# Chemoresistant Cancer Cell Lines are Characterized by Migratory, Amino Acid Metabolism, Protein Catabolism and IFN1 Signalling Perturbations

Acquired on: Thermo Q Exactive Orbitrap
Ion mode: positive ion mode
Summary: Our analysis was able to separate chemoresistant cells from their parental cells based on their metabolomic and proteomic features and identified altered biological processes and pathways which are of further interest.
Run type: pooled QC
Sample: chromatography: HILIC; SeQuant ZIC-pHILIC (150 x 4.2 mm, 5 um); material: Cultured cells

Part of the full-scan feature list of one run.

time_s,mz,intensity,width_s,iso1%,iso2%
189,324.8657,9.1e5,6,-,-
189,87.1756,8.2e5,5,-,-
190,425.3621,5.4e6,14,-,-
190,1000.7860,3.6e6,8,75,-
190,839.3380,3.4e6,16,55,100
190,87.3995,2.8e6,5,-,-
190,748.5292,2.0e6,18,67,-
190,460.2941,1.5e6,8,-,-
190,821.6123,9.9e5,8,-,-
190,647.4581,3.4e6,14,-,-
190,388.3410,2.8e6,14,-,-
190,418.3529,2.7e6,15,-,-
190,754.5341,2.5e6,18,-,-
190,793.5917,2.4e6,28,-,-
190,740.6193,1.4e6,15,-,-
190,430.3762,1.3e6,14,-,-
190,930.2698,1.2e6,12,-,-
190,778.5321,1.1e6,9,-,-
191,620.4367,5.3e6,14,-,-
191,772.5764,4.7e6,6,-,-
191,600.4685,4.2e6,15,-,-
191,587.5439,2.4e6,19,-,-
191,420.2592,1.6e6,12,-,-
191,503.3201,1.3e6,10,-,-
191,860.6100,1.1e6,14,-,-
191,739.6063,9.5e5,5,-,-
192,576.4107,5.3e6,17,44,-
192,780.5517,4.9e6,17,54,-
192,533.3880,1.9e6,14,-,-
192,426.3655,1.7e6,15,-,-
192,805.5602,1.4e6,9,-,-
192,209.1540,1.3e6,15,-,-
192,190.0500,1.1e6,24,-,-
192,338.3632,1.1e6,18,-,-
193,776.5728,4.6e6,15,45,-
193,746.5600,4.4e6,15,32,-
193,770.6055,3.8e6,7,-,-
193,708.4873,3.5e6,12,49,-
193,371.3152,3.0e6,13,-,-
193,752.5134,2.4e6,14,42,-
193,820.6119,2.4e6,21,-,-
193,838.6260,2.4e6,24,-,-
193,87.1757,1.7e6,5,-,-
193,819.6072,1.5e6,18,-,-
193,767.5782,1.5e6,17,-,-
193,382.3005,1.5e6,52,-,-
193,796.5388,1.4e6,12,-,-
193,725.5297,1.2e6,8,-,-
193,86.9519,1.0e6,11,-,-
193,408.3109,1.0e6,8,-,-
193,584.3966,9.2e5,7,-,-
193,334.3106,8.7e5,7,-,-
194,792.5907,4.8e6,25,-,-
194,488.3585,4.2e6,24,39,-
194,835.6025,4.0e6,24,-,-
194,468.3895,3.5e6,24,-,-
194,644.4940,3.2e6,16,41,-
194,675.6751,2.8e6,16,49,-
194,87.5113,2.7e6,6,-,-
194,648.4623,1.7e6,11,-,-
194,355.3420,1.2e6,7,-,-
194,717.6157,1.1e6,6,-,-
194,87.2874,1.0e6,33,-,-
194,89.8426,9.1e5,26,-,-
195,512.4158,4.1e6,17,40,-
195,556.4421,3.9e6,14,47,-
195,226.1802,3.4e6,20,-,-
195,450.3789,3.3e6,16,-,-
195,688.5202,3.3e6,16,32,-
195,614.5709,3.2e6,68,-,-
195,728.5206,2.8e6,16,43,-
195,244.1907,2.7e6,21,-,-
195,804.5551,2.3e6,15,-,-
195,702.5039,2.1e6,22,-,-
195,324.8259,1.3e6,14,-,-
195,379.2372,1.3e6,5,-,-
196,532.3852,5.3e6,17,-,-
196,355.3680,4.8e6,17,-,-
196,621.4389,2.2e6,20,-,-
196,360.3455,1.6e6,14,-,-
196,330.2461,8.6e5,11,-,-
197,150.0268,1.4e6,28,-,-
197,378.3482,1.1e6,13,-,-
198,836.6129,4.6e6,20,50,-
198,735.5682,4.2e6,29,-,-
198,796.6206,4.1e6,30,-,-
198,678.5028,3.9e6,14,-,-
198,313.2737,3.2e6,47,-,-
198,815.6330,2.9e6,44,-,-
198,341.3047,2.5e6,17,-,-
198,742.5748,2.5e6,32,-,-
198,692.5573,2.4e6,24,-,-
198,374.3260,2.3e6,24,-,-
198,818.6014,2.3e6,24,-,-
198,691.5403,1.5e6,30,-,-
198,679.5662,1.2e6,42,-,-
198,366.3727,1.2e6,13,-,-
198,696.6483,1.0e6,10,-,-
198,92.0582,9.9e5,22,-,-
198,451.3826,9.8e5,14,-,-
